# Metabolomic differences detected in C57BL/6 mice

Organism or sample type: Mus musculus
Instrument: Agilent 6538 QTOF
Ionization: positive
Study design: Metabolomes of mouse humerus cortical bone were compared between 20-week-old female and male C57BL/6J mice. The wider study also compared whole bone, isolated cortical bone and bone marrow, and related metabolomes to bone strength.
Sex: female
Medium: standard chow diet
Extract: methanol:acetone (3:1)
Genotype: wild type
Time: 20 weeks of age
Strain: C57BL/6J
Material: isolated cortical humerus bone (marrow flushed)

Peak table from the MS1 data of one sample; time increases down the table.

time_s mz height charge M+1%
504 217.103 4.0e3 - -
504 214.141 2.2e3 - -
506 350.887 1.3e3 - -
506 154.899 1.3e3 - -
507 292.869 3.9e3 - -
507 527.951 3.0e3 3 85
507 526.306 1.4e3 - -
508 108.957 5.1e3 - -
511 126.961 6.3e3 - -
511 104.954 1.6e3 - -
511 353.263 1.3e3 - -
512 197.886 2.8e3 - -
512 294.806 1.4e3 - -
512 273.949 1.4e3 - -
512 128.140 1.3e3 - -
514 246.857 1.5e3 - -
514 161.101 1.3e3 - -
515 120.964 5.1e3 - -
515 254.838 2.1e3 - -
515 320.799 1.8e3 - -
515 210.850 1.7e3 - -
515 245.095 1.7e3 - -
517 141.953 5.6e3 - -
517 144.927 4.4e3 - -
517 542.959 1.9e3 - -
518 184.883 4.7e3 - -
518 226.152 1.8e3 - -
519 217.097 4.4e3 - -
519 198.121 1.5e3 - -
521 192.908 2.4e3 - -
521 350.887 1.5e3 - -
521 176.889 1.3e3 - -
522 261.128 4.7e3 - -
522 179.904 1.8e3 - -
522 299.892 1.3e3 - -
525 214.136 2.5e3 - -
525 294.806 1.9e3 - -
525 216.918 1.7e3 - -
525 117.957 1.4e3 - -
526 193.923 4.4e3 - -
